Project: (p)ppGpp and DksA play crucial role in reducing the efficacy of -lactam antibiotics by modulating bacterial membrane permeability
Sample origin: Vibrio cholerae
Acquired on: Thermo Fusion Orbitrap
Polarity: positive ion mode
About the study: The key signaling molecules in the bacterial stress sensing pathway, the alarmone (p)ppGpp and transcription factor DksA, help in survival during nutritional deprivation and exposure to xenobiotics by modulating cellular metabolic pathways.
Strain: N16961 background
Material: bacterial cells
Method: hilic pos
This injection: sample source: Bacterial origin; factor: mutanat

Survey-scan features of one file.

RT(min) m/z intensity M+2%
8.24 536.6871 5.5e3 -
8.24 247.0938 5.2e3 -
8.24 254.8546 4.9e3 -
8.26 161.1285 4.1e4 -
8.26 144.1020 9.6e3 -
8.26 199.0843 9.2e3 -
8.26 350.7566 7.0e3 -
8.26 312.7952 5.9e3 -
8.26 215.1642 5.3e3 -
8.26 404.6990 5.1e3 -
8.29 298.8710 6.5e3 -
8.29 212.8440 5.5e3 -
8.32 414.7307 7.2e3 -
8.32 252.8574 5.9e3 -
8.32 330.7665 5.8e3 -
8.32 466.1404 5.4e3 -
8.32 530.6793 4.7e3 -
8.35 356.7722 1.0e4 -
8.35 286.7767 1.0e4 -
8.35 195.1226 6.7e3 -
8.35 394.7463 5.5e3 -
8.35 259.2129 5.2e3 -
8.35 442.6550 5.0e3 -
8.35 408.7154 4.7e3 -
8.38 181.0285 4.2e4 -
8.38 196.8779 2.8e4 -
8.38 344.7353 5.1e3 -
8.38 172.8514 4.7e3 -
8.38 498.7312 4.5e3 -
8.38 371.1014 4.4e3 -
8.41 74.0966 3.7e4 -
8.41 145.1336 1.4e4 -
8.41 280.0967 1.3e4 -
8.41 133.0972 1.0e4 -
8.41 128.1071 7.3e3 -
8.41 318.8163 6.2e3 -
8.41 392.7670 5.4e3 -
8.41 418.7725 5.1e3 -
8.41 580.7294 4.7e3 -
8.41 272.8081 4.6e3 -
8.44 116.0707 1.3e4 -
8.47 89.1075 7.1e4 -
8.47 324.9651 8.8e3 -
8.47 260.1968 8.4e3 -
8.47 112.0758 6.0e3 -
8.47 434.3127 5.7e3 -
8.47 400.9420 4.4e3 -
8.50 207.0506 3.1e4 -
8.50 265.0093 2.3e4 -
8.50 191.0767 2.3e4 -
8.50 338.9419 2.1e4 -
8.50 118.0864 1.8e4 -
8.50 117.1023 1.7e4 -
8.50 354.9158 1.7e4 -
8.50 296.9572 1.7e4 -
8.50 282.9805 1.5e4 -
8.50 223.0246 1.5e4 -
8.50 356.9132 1.2e4 -
8.50 85.0649 1.2e4 -
8.50 320.9757 1.1e4 -
8.50 342.9835 1.1e4 -
8.50 267.0065 1.0e4 -
8.50 263.0171 1.0e4 -
8.50 375.1382 9.1e3 -
8.50 414.8716 8.8e3 -
8.50 322.9679 8.7e3 -
8.50 336.9496 8.7e3 -
8.50 298.9546 8.3e3 -
8.50 247.0431 6.7e3 -
8.50 412.8742 6.6e3 -
8.50 428.8485 6.2e3 -
8.50 372.8872 5.6e3 -
8.50 430.8457 5.2e3 -
8.50 169.0947 4.9e3 -
8.50 476.8543 4.7e3 -
8.53 128.0707 4.5e4 -
8.53 280.9833 3.2e4 -
8.53 100.0758 1.7e4 -
8.53 129.1023 1.6e4 -
8.53 340.9392 1.1e4 -
8.53 185.0687 1.1e4 -
8.53 289.0536 5.4e3 -
8.53 82.0653 5.0e3 -
8.53 378.9345 4.6e3 -
8.56 99.0918 3.5e4 -
8.56 191.1390 1.7e4 -
8.56 156.0768 1.1e4 -
8.56 360.9780 6.6e3 -
8.56 305.0275 5.6e3 -
8.56 402.9216 5.5e3 -
8.56 189.1598 4.9e3 -
8.56 334.6934 4.4e3 -
8.59 213.0748 2.0e4 -
8.59 197.1009 1.4e4 -
8.59 235.0568 1.2e4 -
8.59 173.1033 8.3e3 -
8.59 115.0867 8.0e3 -
8.59 148.1082 7.7e3 -
8.59 128.0819 6.7e3 -
8.59 251.0307 5.4e3 -
8.62 112.0870 3.1e4 -
8.62 70.0653 2.4e4 -
8.62 129.1135 1.6e4 -
8.62 146.0925 1.4e4 -
8.62 145.1084 1.4e4 -
8.62 174.0874 7.4e3 -
8.62 390.7695 6.5e3 -
8.62 86.0602 6.0e3 -
8.62 227.1754 5.3e3 -
8.62 198.8760 4.5e3 -
8.65 232.1656 4.4e4 -
8.65 306.2639 6.7e3 -
8.65 372.3191 6.4e3 -
8.65 137.0459 6.1e3 -
8.65 320.3160 5.4e3 -
8.65 144.1384 5.3e3 -
8.65 85.0762 4.5e3 -
8.68 330.7665 6.0e3 -
8.68 207.1743 4.5e3 -
8.68 218.0336 4.5e3 -
8.71 172.8514 5.3e3 -
8.71 528.6816 5.1e3 -
8.71 550.6638 4.7e3 -
8.74 368.7224 1.1e4 -
8.74 98.0601 4.6e3 -
8.77 344.7352 5.2e3 -
8.77 133.1336 4.5e3 -
8.80 242.2843 7.5e3 -
8.80 442.6550 6.2e3 -
8.80 342.7958 5.8e3 -
8.80 212.8441 4.9e3 -
8.80 144.1019 4.7e3 -
8.83 346.7405 6.4e3 -
8.86 334.7903 8.6e3 -
8.86 556.7031 5.2e3 -
8.86 418.7727 5.1e3 -
8.86 362.7067 4.8e3 -
8.89 273.2285 1.6e4 -
8.89 234.8339 1.4e4 -
8.89 294.7899 1.1e4 -
8.89 311.1845 6.3e3 -
8.91 304.7427 9.6e3 -
8.91 484.2543 6.2e3 -
8.91 568.6352 5.1e3 -
8.91 213.1849 4.8e3 -
8.91 454.6050 4.5e3 -
8.94 132.1020 9.2e3 -
8.94 195.1227 8.0e3 -
8.94 214.8499 5.7e3 -
8.94 554.7057 5.4e3 -
8.94 318.8164 4.7e3 -
8.97 392.7489 5.5e3 -
8.97 215.1642 4.9e3 -
9.00 302.7456 8.2e3 -
9.00 360.7092 6.8e3 -
9.00 392.7670 5.4e3 -
9.03 263.2492 8.9e3 -
9.06 542.6114 5.1e3 -
9.06 262.9780 4.5e3 -
9.09 388.3423 6.7e3 -
9.12 294.8550 4.9e3 -
9.15 433.2416 5.9e3 -
9.15 238.1802 4.4e3 -
9.15 526.4316 4.4e3 -
9.18 297.2285 3.1e4 -
9.18 94.0653 1.9e4 -
9.18 283.2129 1.8e4 -
9.18 297.0582 9.5e3 -
9.18 195.1226 7.7e3 -
9.21 155.1431 5.4e3 -
9.21 140.1152 5.3e3 -
9.21 434.3128 4.6e3 -
9.21 314.8449 4.5e3 -
9.24 370.7198 7.3e3 -
9.24 380.6725 5.0e3 -
9.24 306.2720 4.4e3 -
9.27 136.9402 3.9e4 -
9.27 544.6558 6.2e3 -
9.27 315.2121 5.2e3 -
9.27 300.8117 4.8e3 -
9.27 330.7664 4.6e3 -
9.30 221.1384 6.3e3 -
9.30 86.0602 4.6e3 -
9.33 250.8653 1.0e4 -
9.33 392.2877 5.4e3 -
9.33 306.7872 5.2e3 -
9.33 288.7738 4.8e3 -
9.36 312.7615 5.3e3 -
9.42 310.7639 1.4e4 -
9.42 270.8105 9.0e3 -
9.42 112.0758 6.2e3 -
9.42 538.1625 5.0e3 -
9.42 592.6615 4.6e3 -
9.42 494.7026 4.4e3 -
9.45 408.7229 8.1e3 -
9.45 611.1848 5.9e3 -
9.45 556.7030 4.9e3 -
9.45 252.8574 4.5e3 -
9.48 366.7250 9.4e3 -
9.48 284.7794 8.3e3 -
